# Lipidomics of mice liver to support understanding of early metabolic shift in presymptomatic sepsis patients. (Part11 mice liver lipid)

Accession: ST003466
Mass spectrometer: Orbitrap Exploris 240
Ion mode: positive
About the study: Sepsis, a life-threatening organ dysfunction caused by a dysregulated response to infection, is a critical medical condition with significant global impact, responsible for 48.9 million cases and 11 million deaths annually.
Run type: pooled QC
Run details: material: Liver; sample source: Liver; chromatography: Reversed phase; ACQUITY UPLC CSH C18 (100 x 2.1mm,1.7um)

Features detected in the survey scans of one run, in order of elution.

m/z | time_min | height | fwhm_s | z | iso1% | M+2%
1455.439 | 14.88 | 3.1e5 | 5 | - | - | -
1481.379 | 14.88 | 3.1e5 | 3 | - | - | -
672.627 | 14.89 | 3.9e6 | 5 | 1 | 46 | 13
632.634 | 14.89 | 1.4e6 | 5 | 1 | 49 | 13
723.734 | 14.90 | 1.1e6 | 5 | 1 | 63 | 22
1413.372 | 14.90 | 7.6e5 | 15 | - | - | -
688.601 | 14.90 | 4.0e5 | 4 | 1 | 47 | -
1404.473 | 14.90 | 3.3e5 | 3 | 1 | 124 | -
964.338 | 14.91 | 2.9e6 | 3 | 1 | 89 | 78
1159.362 | 14.91 | 4.4e5 | 3 | 1 | 91 | 61
1158.362 | 14.91 | 3.5e5 | 3 | - | - | -
919.300 | 14.91 | 3.1e5 | 3 | 1 | 73 | -
918.301 | 14.91 | 2.9e5 | 3 | - | - | -
744.654 | 14.92 | 3.0e6 | 5 | 1 | 49 | 16
758.669 | 14.93 | 2.3e6 | 9 | 1 | 52 | 12
738.549 | 14.93 | 1.0e6 | 24 | 1 | 53 | 24
732.617 | 14.93 | 9.3e5 | 5 | 1 | 47 | 15
800.716 | 14.93 | 4.8e5 | 11 | 1 | 50 | -
1336.247 | 14.93 | 4.6e5 | 4 | 1 | 108 | -
786.701 | 14.93 | 4.2e5 | 5 | 1 | 44 | -
788.678 | 14.93 | 3.9e5 | 20 | 1 | 56 | -
753.545 | 14.93 | 3.8e5 | 7 | 1 | 47 | -
1364.279 | 14.94 | 2.1e6 | 5 | 1 | 132 | -
1203.392 | 14.95 | 3.7e5 | 4 | 1 | 78 | 47
1146.326 | 14.97 | 1.7e6 | 5 | 1 | 106 | -
812.655 | 14.97 | 1.5e6 | 4 | 1 | 59 | -
833.583 | 14.97 | 5.8e5 | 5 | 1 | 69 | -
818.615 | 14.97 | 5.6e5 | 3 | - | - | -
1339.303 | 14.97 | 5.3e5 | 6 | 1 | 126 | 97
1338.304 | 14.97 | 3.8e5 | 7 | - | - | -
840.686 | 14.97 | 2.9e5 | 3 | - | - | -
1398.266 | 14.98 | 2.4e6 | 17 | 1 | 138 | -
1456.329 | 14.98 | 1.2e6 | 17 | - | - | -
1274.428 | 14.99 | 5.2e5 | 3 | 1 | 108 | -
1382.399 | 15.00 | 4.2e5 | 4 | 1 | 125 | -
1459.330 | 15.02 | 2.9e5 | 14 | - | - | -
1040.282 | 15.04 | 1.1e6 | 4 | 1 | 90 | 89
953.263 | 15.04 | 6.9e5 | 4 | 2 | 164 | -
1138.443 | 15.04 | 4.3e5 | 3 | 1 | 114 | 103
1457.328 | 15.05 | 8.8e5 | 15 | - | - | -
1454.329 | 15.05 | 7.2e5 | 17 | 1 | 137 | -
1364.436 | 15.06 | 1.5e6 | 3 | 1 | 134 | -
804.235 | 15.06 | 1.1e6 | 3 | 2 | 131 | -
1296.350 | 15.06 | 7.1e5 | 11 | 1 | 122 | 105
1337.200 | 15.06 | 6.7e5 | 3 | 1 | 98 | 72
1336.201 | 15.06 | 5.0e5 | 3 | - | - | -
1336.623 | 15.06 | 4.7e5 | 3 | 1 | 122 | -
1337.582 | 15.06 | 4.2e5 | 3 | 1 | 95 | -
359.028 | 15.06 | 4.0e5 | 3 | - | - | -
299.062 | 15.06 | 3.7e5 | 5 | - | - | -
1363.427 | 15.06 | 3.5e5 | 4 | - | - | -
355.070 | 15.06 | 3.0e5 | 5 | - | - | -
720.873 | 15.06 | 2.8e5 | 5 | - | - | -
833.584 | 15.08 | 2.7e6 | 4 | 1 | 60 | 25
840.686 | 15.08 | 2.6e6 | 5 | 1 | 64 | 22
868.717 | 15.08 | 2.3e6 | 5 | - | - | -
854.702 | 15.08 | 2.2e6 | 4 | 1 | 65 | 22
869.722 | 15.08 | 2.1e6 | 4 | 1 | 40 | 12
795.629 | 15.08 | 1.8e6 | 4 | - | - | -
796.633 | 15.08 | 1.5e6 | 4 | 1 | 34 | 11
1378.447 | 15.08 | 1.0e6 | 4 | 1 | 125 | 105
838.671 | 15.08 | 3.5e5 | 3 | 1 | 61 | -
1259.323 | 15.08 | 3.0e5 | 3 | 1 | 108 | 107
1377.440 | 15.08 | 3.0e5 | 5 | - | - | -
1458.331 | 15.09 | 5.6e5 | 16 | - | - | -
998.290 | 15.09 | 5.1e5 | 3 | - | - | -
920.311 | 15.09 | 4.8e5 | 4 | 1 | 81 | 81
1000.288 | 15.09 | 4.4e5 | 3 | - | - | -
1340.304 | 15.10 | 1.5e6 | 15 | 1 | 64 | 44
1279.365 | 15.10 | 4.5e5 | 4 | 1 | 97 | 83
1278.364 | 15.10 | 3.1e5 | 3 | - | - | -
1352.346 | 15.11 | 1.2e6 | 3 | 1 | 132 | -
1408.416 | 15.11 | 3.5e5 | 3 | 1 | 128 | -
1300.341 | 15.11 | 3.1e5 | 11 | 1 | 74 | -
1248.250 | 15.13 | 1.7e6 | 7 | 1 | 119 | -
552.490 | 15.13 | 5.2e5 | 4 | 1 | 39 | -
269.226 | 15.13 | 4.3e5 | 4 | - | - | -
1054.297 | 15.16 | 3.9e6 | 4 | 1 | 101 | 98
1110.360 | 15.16 | 5.2e5 | 4 | 1 | 102 | 106
1445.945 | 15.16 | 3.9e5 | 5 | 1 | 83 | 47
1440.991 | 15.18 | 1.2e6 | 5 | 1 | 91 | 43
1489.319 | 15.18 | 5.0e5 | 33 | 1 | 119 | 94
990.273 | 15.19 | 7.9e5 | 4 | 2 | 191 | -
1038.357 | 15.20 | 1.6e6 | 4 | 1 | 99 | 94
1475.340 | 15.20 | 4.0e5 | 5 | - | - | -
1292.385 | 15.21 | 3.7e6 | 4 | 1 | 121 | -
1471.960 | 15.21 | 1.6e6 | 5 | 1 | 93 | 46
1449.979 | 15.21 | 1.0e6 | 4 | 1 | 80 | 35
1493.939 | 15.21 | 4.8e5 | 4 | 1 | 68 | 37
1349.448 | 15.21 | 4.0e5 | 4 | 1 | 123 | 83
675.590 | 15.21 | 3.3e5 | 4 | 1 | 40 | -
841.246 | 15.25 | 3.4e6 | 4 | 2 | 164 | -
1438.457 | 15.28 | 1.1e6 | 4 | 1 | 128 | -
1452.464 | 15.28 | 7.6e5 | 4 | 1 | 134 | -
1493.023 | 15.28 | 4.1e5 | 5 | 1 | 86 | 31
1488.319 | 15.28 | 3.9e5 | 19 | - | - | -
1412.660 | 15.28 | 3.7e5 | 3 | 1 | 87 | -
1412.248 | 15.28 | 3.5e5 | 3 | 1 | 90 | -
1433.359 | 15.28 | 3.0e5 | 5 | 1 | 90 | 62
1279.334 | 15.28 | 2.9e5 | 5 | 1 | 90 | 72
1451.457 | 15.29 | 3.7e5 | 4 | - | - | -
866.723 | 15.29 | 3.7e5 | 5 | 1 | 60 | -
1188.284 | 15.29 | 3.1e5 | 7 | 1 | 111 | -
1212.464 | 15.30 | 4.1e5 | 3 | 1 | 108 | -
1115.299 | 15.31 | 6.6e5 | 4 | 1 | 93 | 76
1114.299 | 15.31 | 5.8e5 | 4 | - | - | -
712.645 | 15.31 | 3.1e5 | 12 | 1 | 46 | -
1426.370 | 15.33 | 6.0e5 | 4 | 1 | 135 | -
1027.283 | 15.35 | 8.0e5 | 4 | 2 | 171 | -
942.755 | 15.36 | 4.1e5 | 7 | - | - | -
992.774 | 15.40 | 4.3e5 | 5 | 1 | 66 | 29
892.740 | 15.40 | 3.7e5 | 11 | - | - | -
1366.404 | 15.41 | 1.8e6 | 3 | 1 | 132 | -
1443.006 | 15.41 | 4.0e5 | 5 | 1 | 94 | 45
1423.468 | 15.41 | 2.9e5 | 3 | 1 | 116 | 95
1128.316 | 15.42 | 2.6e6 | 4 | 1 | 110 | 110
1184.378 | 15.42 | 5.1e5 | 3 | 1 | 96 | 95
1451.994 | 15.43 | 3.0e5 | 5 | 1 | 88 | 44
1469.022 | 15.44 | 2.1e6 | 5 | 1 | 89 | 43
1112.375 | 15.44 | 9.1e5 | 3 | 1 | 108 | 105
1473.976 | 15.44 | 6.8e5 | 5 | 1 | 94 | 45
816.708 | 15.46 | 4.3e5 | 6 | 1 | 63 | 22
1488.347 | 15.46 | 3.0e5 | 3 | - | - | -
821.663 | 15.46 | 2.9e5 | 6 | 1 | 55 | -
1064.792 | 15.49 | 1.5e6 | 4 | 2 | 134 | -
1064.292 | 15.49 | 7.3e5 | 4 | - | - | -
863.653 | 15.51 | 3.3e5 | 7 | 1 | 54 | 19
1230.420 | 15.52 | 3.2e6 | 4 | 1 | 118 | -
1286.483 | 15.52 | 4.0e5 | 4 | 1 | 122 | -
847.678 | 15.52 | 3.9e5 | 8 | 1 | 62 | 22
842.723 | 15.53 | 6.6e5 | 7 | 1 | 60 | 27
968.771 | 15.54 | 3.7e5 | 5 | 1 | 61 | -
1189.315 | 15.54 | 3.5e5 | 4 | 1 | 103 | 86
868.739 | 15.57 | 2.2e6 | 5 | 1 | 60 | 23
873.694 | 15.57 | 1.3e6 | 5 | 1 | 57 | 21
889.669 | 15.57 | 9.0e5 | 5 | 1 | 68 | 23
924.800 | 15.57 | 4.0e5 | 7 | 1 | 67 | 26
910.788 | 15.57 | 3.6e5 | 5 | 1 | 63 | -
1440.422 | 15.60 | 9.7e5 | 3 | 1 | 132 | -
923.710 | 15.61 | 6.6e5 | 10 | 1 | 62 | -
939.684 | 15.61 | 5.5e5 | 10 | 1 | 74 | -
894.755 | 15.62 | 2.5e6 | 5 | 1 | 62 | 26
899.710 | 15.62 | 1.5e6 | 5 | 1 | 68 | 25
915.684 | 15.62 | 1.0e6 | 5 | 1 | 55 | -
950.817 | 15.62 | 6.4e5 | 5 | 1 | 68 | 27
1101.302 | 15.62 | 5.2e5 | 5 | 2 | 203 | -
936.801 | 15.62 | 4.6e5 | 5 | 1 | 63 | 23
944.770 | 15.64 | 3.0e6 | 4 | 1 | 71 | 31
949.726 | 15.64 | 1.7e6 | 4 | 1 | 72 | 24
965.700 | 15.64 | 1.6e6 | 4 | 1 | 67 | 30
1202.334 | 15.64 | 1.6e6 | 4 | 1 | 118 | -
972.801 | 15.64 | 7.3e5 | 4 | 1 | 64 | -
1000.833 | 15.64 | 6.5e5 | 4 | 1 | 71 | 31
986.817 | 15.64 | 5.7e5 | 4 | 1 | 72 | 31
1259.399 | 15.64 | 3.5e5 | 4 | 1 | 98 | 76
1186.394 | 15.66 | 4.2e5 | 3 | 1 | 111 | -
1471.038 | 15.66 | 4.0e5 | 5 | 1 | 91 | 45
968.770 | 15.69 | 3.3e5 | 4 | 1 | 74 | -
1304.440 | 15.72 | 2.3e6 | 3 | 1 | 126 | -
1361.502 | 15.72 | 3.9e5 | 3 | 1 | 110 | 73
1138.312 | 15.75 | 3.9e5 | 4 | 2 | 214 | -
920.770 | 15.78 | 1.8e6 | 5 | 1 | 68 | -
925.726 | 15.78 | 1.1e6 | 5 | 1 | 68 | 27
941.700 | 15.78 | 9.0e5 | 5 | 1 | 68 | -
818.724 | 15.78 | 7.6e5 | 5 | 1 | 58 | 23
948.800 | 15.78 | 4.8e5 | 5 | 1 | 51 | -
823.679 | 15.78 | 4.5e5 | 5 | 1 | 67 | 16
976.833 | 15.78 | 4.4e5 | 5 | 1 | 90 | 35
962.818 | 15.78 | 3.6e5 | 5 | - | - | -
874.784 | 15.78 | 2.9e5 | 7 | 1 | 53 | -
844.739 | 15.81 | 2.3e6 | 7 | 1 | 61 | 21
865.669 | 15.81 | 8.2e5 | 7 | 1 | 64 | 22
886.787 | 15.81 | 4.0e5 | 7 | 1 | 64 | 27
849.694 | 15.82 | 1.3e6 | 7 | 1 | 60 | 17
900.799 | 15.82 | 7.8e5 | 8 | 1 | 59 | 19
944.770 | 15.82 | 4.4e5 | 5 | 1 | 72 | -
891.684 | 15.84 | 2.3e6 | 7 | 1 | 57 | 28
1276.353 | 15.84 | 1.3e6 | 4 | - | - | -
927.820 | 15.84 | 1.1e6 | 7 | 1 | 37 | -
875.710 | 15.85 | 3.7e6 | 6 | 1 | 60 | 20
1277.354 | 15.85 | 1.7e6 | 3 | 1 | 95 | 74
912.801 | 15.85 | 1.1e6 | 7 | 1 | 80 | 26
917.700 | 15.87 | 3.7e6 | 5 | 1 | 59 | 28
926.816 | 15.87 | 2.1e6 | 7 | - | - | -
952.833 | 15.89 | 3.4e6 | 5 | 1 | 68 | 29
938.817 | 15.89 | 2.2e6 | 5 | 1 | 63 | 25
924.801 | 15.89 | 2.2e6 | 5 | 1 | 73 | -
1175.820 | 15.89 | 7.1e5 | 4 | 2 | 165 | -
1175.320 | 15.89 | 2.9e5 | 3 | - | - | -
728.659 | 15.90 | 2.5e6 | 9 | 1 | 45 | 15
742.674 | 15.91 | 2.4e6 | 9 | 1 | 50 | 17
1379.459 | 15.91 | 1.8e6 | 3 | 1 | 101 | 82
721.553 | 15.91 | 1.5e6 | 9 | 1 | 48 | 15
1378.458 | 15.91 | 1.3e6 | 3 | - | - | -
683.601 | 15.91 | 1.3e6 | 9 | 1 | 46 | 13
726.643 | 15.91 | 3.5e5 | 5 | 1 | 63 | -
1434.522 | 15.91 | 2.9e5 | 3 | 1 | 99 | -
946.786 | 15.92 | 3.3e6 | 5 | 1 | 68 | -
925.726 | 15.92 | 2.7e6 | 4 | 1 | 69 | 28
941.700 | 15.92 | 2.2e6 | 4 | 1 | 62 | 32
